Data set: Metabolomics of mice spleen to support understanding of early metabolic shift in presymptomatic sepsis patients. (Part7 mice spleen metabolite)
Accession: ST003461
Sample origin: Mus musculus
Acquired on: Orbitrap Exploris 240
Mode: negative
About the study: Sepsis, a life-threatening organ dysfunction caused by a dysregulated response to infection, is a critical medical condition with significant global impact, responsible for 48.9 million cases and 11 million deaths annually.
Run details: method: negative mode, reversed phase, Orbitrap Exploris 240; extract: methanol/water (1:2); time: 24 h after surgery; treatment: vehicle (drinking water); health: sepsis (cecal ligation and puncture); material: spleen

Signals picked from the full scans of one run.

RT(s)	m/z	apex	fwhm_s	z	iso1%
700	159.887	3.9e4	47	-	-
700	342.854	3.5e4	16	-	-
702	579.814	3.6e4	7	-	-
702	538.801	3.5e4	7	-	-
702	667.704	3.7e4	26	-	-
703	464.803	4.3e4	43	-	-
703	260.917	4.2e4	78	-	-
703	178.904	4.0e4	53	-	-
703	793.691	3.8e4	63	-	-
703	246.908	3.5e4	7	-	-
704	102.934	7.8e4	11	-	-
704	308.864	4.6e4	45	-	-
704	89.941	3.9e4	13	-	-
704	756.741	3.6e4	5	-	-
704	100.953	3.4e4	21	-	-
704	219.951	1.9e5	10	-	-
704	338.874	1.3e5	3	-	-
704	223.901	1.3e5	7	-	-
704	498.784	1.3e5	3	-	-
704	350.858	8.2e4	3	-	-
704	223.951	6.3e4	20	-	-
704	561.865	6.0e4	10	-	-
704	657.717	4.4e4	5	-	-
704	262.858	4.3e4	12	-	-
704	437.814	4.2e4	5	-	-
704	147.935	4.0e4	26	-	-
704	200.859	3.9e4	5	-	-
704	597.790	3.6e4	5	-	-
704	114.949	3.6e4	8	-	-
704	418.846	3.6e4	4	-	-
704	673.705	3.5e4	9	-	-
704	654.720	3.5e4	8	-	-
705	218.868	3.5e4	10	-	-
706	680.058	9.4e4	6	1	64
706	325.907	3.7e4	41	-	-
706	182.902	3.4e4	22	-	-
706	670.029	6.1e4	5	-	-
706	126.874	4.8e4	218	-	-
706	611.718	3.7e4	19	-	-
706	327.906	3.5e4	6	-	-
707	241.914	5.0e4	25	-	-
707	251.914	3.8e4	31	-	-
707	344.865	3.6e4	6	-	-
707	455.786	3.5e4	10	-	-
708	624.708	3.9e4	13	-	-
708	591.762	3.6e4	13	-	-
709	309.857	4.9e4	106	-	-
710	102.934	7.9e4	3	-	-
710	535.807	3.5e4	7	-	-
710	276.896	3.9e4	24	-	-
711	544.818	4.4e4	27	-	-
711	669.749	4.2e4	68	-	-
711	191.946	4.1e4	54	-	-
711	394.818	3.5e4	24	-	-
711	507.876	4.2e4	54	-	-
712	219.951	1.1e5	9	-	-
712	289.895	5.3e4	178	-	-
712	225.890	4.1e4	5	-	-
712	146.884	4.1e4	143	-	-
712	407.879	4.0e4	13	-	-
712	417.849	3.7e4	11	-	-
712	215.862	3.6e4	22	-	-
712	204.974	3.6e4	9	-	-
713	131.944	3.6e4	53	-	-
713	290.890	3.6e4	7	-	-
714	257.920	4.6e4	18	-	-
714	320.834	3.5e4	18	-	-
714	231.871	3.4e4	11	-	-
715	262.858	3.8e4	19	-	-
715	557.870	3.8e4	7	-	-
715	318.799	3.5e4	9	-	-
716	372.901	4.3e4	86	-	-
716	248.922	3.8e4	16	-	-
717	278.890	4.9e4	359	-	-
717	297.925	4.1e4	73	-	-
717	304.914	4.1e4	9	-	-
717	101.981	3.8e4	4	-	-
718	462.879	7.6e4	8	-	-
719	556.720	4.3e4	68	-	-
719	344.864	3.4e4	8	-	-
720	173.876	3.8e4	37	-	-
721	176.949	4.6e4	51	-	-
721	147.939	3.9e4	33	-	-
721	544.819	3.4e4	5	-	-
721	102.934	8.5e4	7	-	-
721	200.859	7.0e4	10	-	-
721	127.942	5.2e4	36	-	-
721	181.907	4.2e4	98	-	-
721	365.884	4.1e4	36	-	-
721	385.163	3.6e4	11	-	-
721	250.884	3.6e4	47	-	-
722	455.787	4.3e4	11	-	-
722	654.720	4.3e4	11	-	-
722	290.890	4.1e4	5	-	-
722	266.896	4.0e4	16	-	-
722	350.858	4.0e4	9	-	-
722	285.853	3.8e4	24	-	-
722	417.849	3.8e4	12	-	-
722	561.865	3.5e4	6	-	-
723	223.902	1.2e5	20	-	-
723	356.129	4.9e4	4	-	-
723	522.776	4.2e4	21	-	-
723	624.754	4.0e4	18	-	-
723	89.941	3.8e4	22	-	-
723	302.874	4.6e4	53	-	-
723	124.891	4.4e4	101	-	-
725	162.934	4.1e4	18	-	-
725	104.929	4.5e4	63	-	-
725	756.740	3.9e4	5	-	-
726	219.951	1.4e5	38	-	-
726	174.926	5.7e4	106	-	-
726	171.947	5.4e4	16	-	-
726	418.846	3.5e4	15	-	-
726	437.814	3.5e4	11	-	-
727	579.813	4.3e4	11	-	-
727	216.870	4.1e4	36	-	-
727	182.902	3.5e4	24	-	-
728	464.164	4.1e4	44	-	-
729	238.858	3.7e4	6	-	-
729	342.854	3.6e4	20	-	-
729	617.767	3.6e4	13	-	-
729	426.103	3.5e4	5	-	-
729	223.901	1.3e5	5	-	-
729	624.708	4.5e4	51	-	-
729	346.864	4.5e4	79	-	-
729	667.704	4.2e4	31	-	-
730	102.934	8.5e4	7	-	-
730	256.868	3.6e4	11	-	-
731	747.692	4.9e4	57	-	-
731	233.890	4.3e4	155	-	-
731	170.833	4.0e4	30	-	-
731	166.994	3.9e4	17	-	-
731	190.923	3.7e4	16	-	-
732	221.842	3.6e4	14	-	-
733	156.895	4.3e4	99	-	-
733	672.780	4.1e4	29	-	-
733	318.798	3.7e4	7	-	-
733	231.871	3.6e4	23	-	-
733	594.838	3.9e4	17	-	-
733	271.874	3.6e4	32	-	-
734	616.768	3.5e4	11	-	-
734	178.961	3.5e4	14	-	-
735	223.901	1.2e5	5	-	-
735	172.894	4.6e4	126	-	-
735	89.941	3.9e4	11	-	-
735	538.825	3.6e4	3	-	-
735	507.876	3.6e4	16	-	-
736	241.914	6.4e4	18	-	-
736	284.878	3.5e4	8	-	-
737	582.881	4.8e4	18	-	-
737	288.936	4.4e4	136	-	-
737	455.787	4.0e4	12	-	-
737	147.939	3.8e4	7	-	-
737	744.784	3.6e4	16	-	-
737	463.891	3.5e4	7	-	-
738	464.803	4.2e4	28	-	-
738	452.923	3.9e4	8	-	-
738	155.897	3.8e4	18	-	-
739	101.981	4.0e4	22	-	-
740	102.933	7.6e4	7	-	-
740	321.872	3.8e4	16	-	-
740	173.876	3.4e4	13	-	-
740	257.920	3.8e4	22	-	-
741	186.853	3.5e4	4	-	-
741	766.695	3.5e4	9	-	-
741	522.775	3.5e4	4	-	-
742	251.938	4.3e4	18	-	-
742	604.792	5.2e4	204	-	-
742	305.870	5.0e4	46	-	-
742	793.690	4.2e4	55	-	-
742	146.884	4.0e4	10	-	-
742	456.132	3.4e4	7	-	-
743	454.135	4.3e4	7	-	-
743	141.936	3.8e4	42	-	-
743	251.915	3.7e4	20	-	-
744	223.902	1.3e5	20	-	-
744	464.164	7.7e4	7	-	-
744	414.851	4.3e4	51	-	-
744	582.881	3.6e4	13	-	-
745	178.960	3.8e4	9	-	-
745	218.952	3.7e4	41	-	-
746	285.853	4.2e4	19	-	-
746	778.711	4.0e4	22	-	-
746	550.799	3.9e4	19	-	-
746	100.953	3.4e4	11	-	-
746	270.971	5.0e4	188	-	-
746	320.834	3.5e4	32	-	-
747	598.854	4.4e4	29	-	-
748	452.923	4.8e4	14	-	-
748	624.754	4.4e4	39	-	-
749	182.902	3.6e4	7	-	-
749	274.960	3.4e4	13	-	-
750	147.939	3.6e4	16	-	-
750	462.878	8.0e4	45	-	-
750	340.203	4.1e4	15	-	-
750	538.801	3.5e4	7	-	-
751	330.899	3.6e4	20	-	-
752	202.929	3.5e4	11	-	-
752	654.720	3.4e4	6	-	-
753	349.903	4.5e4	106	-	-
753	357.922	4.2e4	17	-	-
753	231.871	4.2e4	11	-	-
753	290.890	3.9e4	12	-	-
753	101.981	3.6e4	16	-	-
753	463.891	3.4e4	22	-	-
754	344.864	4.0e4	9	-	-
754	426.104	3.6e4	14	-	-
754	860.678	4.1e4	11	-	-
754	519.778	3.9e4	18	-	-
754	117.000	3.6e4	16	-	-
755	306.908	3.6e4	10	-	-
755	155.897	3.6e4	7	-	-
756	154.974	4.7e4	3	-	-
756	556.720	4.4e4	76	-	-
756	178.904	3.7e4	20	-	-
756	355.849	3.7e4	20	-	-
756	216.870	3.6e4	30	-	-
756	327.906	3.4e4	12	-	-
758	186.934	4.0e4	28	-	-
758	324.846	3.5e4	22	-	-
758	173.876	3.5e4	23	-	-
759	89.941	4.6e4	37	-	-
759	597.790	3.5e4	11	-	-
760	224.909	5.2e4	42	-	-
760	372.901	4.7e4	39	-	-
760	193.839	4.0e4	8	-	-
760	102.934	8.2e4	12	-	-
760	325.907	3.9e4	85	-	-
760	246.908	3.8e4	16	-	-
760	343.893	3.7e4	10	-	-
760	667.704	3.6e4	24	-	-
761	147.935	4.3e4	56	-	-
761	251.938	4.1e4	33	-	-
761	159.887	3.9e4	37	-	-
761	285.853	3.5e4	12	-	-
761	657.717	3.5e4	34	-	-
761	527.808	3.4e4	18	-	-
762	452.923	3.5e4	15	-	-
762	468.816	3.8e4	46	-	-
763	219.951	1.3e5	23	-	-
763	266.896	4.0e4	20	-	-
763	417.849	3.9e4	5	-	-
763	175.962	6.8e4	14	-	-
763	402.867	4.7e4	182	-	-
763	474.781	4.2e4	35	-	-
764	426.829	4.0e4	56	-	-
764	308.864	3.9e4	13	-	-
764	330.899	3.4e4	12	-	-
765	176.949	4.7e4	24	-	-
765	594.838	3.9e4	26	-	-
766	519.778	3.6e4	9	-	-
766	679.705	3.5e4	24	-	-
767	271.874	4.1e4	18	-	-
767	367.877	3.9e4	7	-	-
767	251.915	3.8e4	20	-	-
767	557.871	4.2e4	54	-	-
768	610.810	5.0e4	63	-	-
768	451.808	4.3e4	61	-	-
768	342.825	4.1e4	4	-	-
768	159.887	4.0e4	28	-	-
769	256.868	3.7e4	41	-	-
770	102.934	7.4e4	14	-	-
770	134.988	3.9e4	12	-	-
770	289.895	3.5e4	28	-	-
771	489.826	5.4e4	111	-	-
771	304.915	4.2e4	7	-	-
772	216.870	3.7e4	11	-	-
773	193.839	3.7e4	28	-	-
773	582.881	3.6e4	22	-	-
774	223.901	1.4e5	48	-	-
775	462.878	7.2e4	8	-	-
775	156.895	4.4e4	13	-	-
775	544.819	4.2e4	13	-	-
775	320.833	3.6e4	9	-	-
775	285.853	3.4e4	15	-	-
776	241.914	5.4e4	7	-	-
777	123.911	3.6e4	5	-	-
777	209.919	4.1e4	5	-	-
777	372.901	3.4e4	15	-	-
777	136.872	3.4e4	7	-	-
778	219.951	2.3e5	12	-	-
778	350.858	2.1e5	3	-	-
778	88.933	1.4e5	3	-	-
778	106.944	1.4e5	3	-	-
778	175.962	1.4e5	3	-	-
778	237.930	1.3e5	3	-	-
778	678.795	1.2e5	3	-	-
778	406.862	1.1e5	6	-	-
778	102.934	8.4e4	12	-	-
778	342.825	8.2e4	6	-	-
778	181.907	7.3e4	3	-	-
778	162.934	7.3e4	5	-	-
778	346.864	6.1e4	3	-	-
778	158.939	6.0e4	28	-	-
778	191.937	5.4e4	9	-	-
778	176.949	5.3e4	14	-	-
778	518.831	5.1e4	112	-	-
778	482.811	5.1e4	7	-	-
778	167.924	4.9e4	7	-	-
778	657.717	4.9e4	21	-	-
778	215.862	4.3e4	16	-	-
778	744.784	4.1e4	13	-	-
778	136.906	3.9e4	95	-	-
778	124.891	3.5e4	4	-	-
779	101.981	3.4e4	4	-	-
779	754.740	5.0e4	55	-	-
779	479.138	4.8e4	5	-	-
780	429.267	5.5e4	5	-	-
781	474.192	1.5e5	7	1	27
781	536.166	6.4e4	8	-	-
781	477.141	1.1e5	7	1	33
781	487.170	7.5e4	6	-	-
781	458.129	5.3e4	4	-	-
781	526.137	5.1e4	7	-	-
781	492.109	4.5e4	5	-	-
781	490.111	4.2e4	4	-	-
781	542.180	4.1e4	4	-	-
781	86.947	3.9e4	8	-	-
781	174.952	3.7e4	83	-	-
782	484.834	6.1e4	21	-	-
782	620.123	4.5e4	5	-	-
782	532.151	4.3e4	3	-	-
782	768.055	3.8e4	5	-	-
782	297.925	3.7e4	14	-	-
782	507.876	3.7e4	40	-	-
782	617.768	3.6e4	3	-	-
782	369.877	3.5e4	6	-	-
783	766.053	1.0e5	6	-	-
783	756.024	5.6e4	8	-	-
783	204.974	3.7e4	10	-	-
783	462.878	7.1e4	5	-	-
783	231.871	3.9e4	101	-	-
786	384.874	3.5e4	6	-	-
787	102.934	7.3e4	6	-	-
787	474.781	4.6e4	37	-	-
788	654.806	5.5e4	268	-	-
788	672.780	4.6e4	35	-	-
788	114.949	3.5e4	3	-	-
788	260.902	3.4e4	7	-	-
788	348.839	4.2e4	20	-	-
788	544.818	3.4e4	3	-	-
789	270.971	4.3e4	12	-	-
789	464.803	4.0e4	49	-	-
790	747.692	4.9e4	76	-	-
790	155.897	3.5e4	22	-	-
790	462.878	7.6e4	9	-	-
790	619.767	5.4e4	101	-	-
790	478.777	5.2e4	53	-	-
792	134.895	1.1e5	3	-	-
792	83.931	6.9e4	3	-	-
792	312.837	6.2e4	3	-	-
792	165.894	4.3e4	5	-	-
792	171.947	3.7e4	24	-	-
792	679.705	3.5e4	11	-	-
792	414.851	4.3e4	18	-	-
792	251.915	4.0e4	9	-	-
792	355.849	4.0e4	9	-	-
792	262.858	3.7e4	8	-	-
793	260.917	4.4e4	75	-	-
793	157.863	3.9e4	26	-	-
793	186.934	3.7e4	43	-	-
793	497.813	3.7e4	13	-	-
793	319.889	3.6e4	15	-	-
793	778.712	3.5e4	9	-	-
794	149.004	5.4e4	179	-	-
794	327.831	4.5e4	160	-	-
794	289.895	4.4e4	39	-	-
794	187.097	3.4e4	32	-	-
794	306.908	3.4e4	22	-	-
794	102.933	7.4e4	4	-	-
794	290.890	3.5e4	17	-	-
795	468.816	3.6e4	9	-	-
796	176.949	5.6e4	23	-	-
796	216.870	4.6e4	47	-	-
796	174.926	4.3e4	18	-	-
796	218.868	3.9e4	8	-	-
796	284.878	3.9e4	11	-	-
796	384.874	3.7e4	9	-	-
796	244.884	3.7e4	9	-	-
796	306.925	3.5e4	9	-	-
796	455.787	3.4e4	26	-	-
797	102.934	7.9e4	3	-	-
797	199.887	3.7e4	24	-	-
798	594.838	4.1e4	11	-	-
799	178.904	4.6e4	14	-	-
799	582.881	3.9e4	35	-	-
800	624.707	4.1e4	21	-	-
800	209.919	5.1e4	16	-	-
800	669.750	4.2e4	4	-	-
801	270.971	4.2e4	58	-	-
802	168.836	3.8e4	3	-	-
802	517.779	3.8e4	51	-	-
802	417.849	3.5e4	12	-	-
803	159.887	4.2e4	7	-	-
803	261.881	3.4e4	14	-	-
804	223.901	1.2e5	5	-	-
804	285.853	4.0e4	9	-	-
804	136.906	4.3e4	82	-	-
804	193.839	4.2e4	26	-	-
804	202.929	4.0e4	12	-	-
